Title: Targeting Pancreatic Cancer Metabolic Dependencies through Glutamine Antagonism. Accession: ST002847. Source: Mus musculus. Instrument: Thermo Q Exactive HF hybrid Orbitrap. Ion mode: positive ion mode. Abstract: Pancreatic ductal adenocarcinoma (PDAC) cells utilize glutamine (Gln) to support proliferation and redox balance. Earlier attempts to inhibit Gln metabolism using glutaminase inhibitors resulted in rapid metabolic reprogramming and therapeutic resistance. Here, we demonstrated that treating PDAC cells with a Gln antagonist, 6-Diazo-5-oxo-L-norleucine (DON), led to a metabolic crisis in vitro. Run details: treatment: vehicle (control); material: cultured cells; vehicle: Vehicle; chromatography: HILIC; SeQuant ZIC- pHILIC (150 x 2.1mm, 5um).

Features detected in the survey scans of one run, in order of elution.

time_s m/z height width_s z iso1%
577 146.0811 2.2e5 14 - -
577 130.1058 1.4e5 10 - -
577 78.0805 1.4e5 9 - -
577 130.2143 6.0e4 8 - -
577 228.1960 5.4e4 19 - -
577 130.1776 5.2e4 10 - -
578 78.0689 1.2e5 5 - -
578 121.9383 4.9e4 28 - -
578 237.9107 4.6e4 49 - -
578 162.0759 3.9e4 18 - -
578 130.0535 3.3e4 10 - -
580 130.1876 1.6e5 5 - -
580 121.9616 1.2e5 10 - -
580 122.0061 1.0e5 5 - -
580 78.0816 9.1e4 6 - -
580 78.0602 5.5e4 27 - -
580 756.5499 4.7e4 13 - -
580 130.1899 3.3e4 17 - -
581 130.2127 1.3e5 11 - -
581 122.0067 1.1e5 9 - -
581 78.0696 1.0e5 5 - -
581 78.0587 9.6e4 4 - -
581 121.9610 9.4e4 9 - -
581 121.9854 7.1e4 12 - -
581 78.0862 3.6e4 9 - -
582 130.1404 6.1e4 32 - -
582 283.0531 4.0e4 22 - -
582 100.1124 3.8e4 87 - -
584 248.1235 1.1e5 25 - -
584 160.1332 6.8e4 13 - -
584 193.0946 4.4e4 30 - -
584 187.1077 3.1e4 64 - -
585 130.1871 1.8e5 8 - -
585 402.1428 8.1e4 25 - -
585 455.1652 4.2e4 21 - -
585 212.0332 3.6e4 13 - -
585 96.0448 3.5e4 42 - -
586 138.0550 1.5e5 15 - -
586 121.9807 1.4e5 5 - -
586 207.0974 1.4e5 33 - -
586 121.9582 9.7e4 9 - -
586 78.0677 8.8e4 9 - -
586 487.9260 6.8e4 8 - -
586 129.8098 4.6e4 10 - -
586 229.0791 4.6e4 20 - -
586 144.0655 4.1e4 23 - -
586 211.3686 3.2e4 16 - -
586 134.1172 3.1e4 13 - -
587 244.0788 2.1e5 19 - -
587 243.1084 1.9e5 16 - -
587 186.0760 1.0e5 20 - -
587 177.0871 6.5e4 10 - -
587 198.1235 4.0e4 10 - -
589 213.1230 1.1e5 14 - -
589 121.9606 8.9e4 6 - -
589 78.0578 8.1e4 6 - -
589 247.1283 7.1e4 17 - -
589 405.1983 6.0e4 66 - -
589 384.1788 4.7e4 13 - -
589 187.1440 3.6e4 10 - -
590 130.1855 1.6e5 15 - -
591 150.0774 3.8e4 17 - -
592 282.1188 1.9e5 24 - -
592 121.9813 1.2e5 15 - -
592 121.9587 7.7e4 8 - -
592 212.0337 5.3e4 8 - -
594 337.1958 6.0e4 15 - -
594 166.9749 4.0e4 43 - -
594 142.0862 3.5e4 49 - -
594 215.1748 3.4e4 27 - -
594 241.1548 3.3e4 10 - -
594 95.0860 3.0e4 54 - -
595 103.9557 9.4e4 25 - -
595 193.0947 5.1e4 33 - -
596 128.9537 1.7e5 41 - -
596 192.0864 3.9e4 17 - -
597 212.0340 5.9e4 26 - -
599 147.9837 5.8e4 32 - -
599 78.0792 5.8e4 7 - -
599 186.0762 4.4e4 20 - -
600 274.1866 1.7e5 18 - -
600 145.9855 1.4e5 56 - -
600 407.1098 3.4e4 13 - -
600 175.1078 3.0e4 17 - -
601 269.0390 1.4e5 11 - -
601 136.0617 1.3e5 33 - -
601 121.9823 9.1e4 15 - -
601 121.9602 5.6e4 32 - -
601 291.0207 4.4e4 10 - -
603 78.0687 5.7e4 8 - -
603 146.1651 4.5e4 86 - -
604 172.1159 9.7e4 94 - -
604 210.0174 3.9e4 13 - -
604 559.1557 3.7e4 17 - -
604 370.0513 3.0e4 13 - -
604 160.1080 3.0e4 13 - -
605 121.9608 5.4e4 6 - -
605 212.0412 5.3e4 8 - -
605 102.0553 4.8e4 13 - -
606 246.1808 9.6e4 17 - -
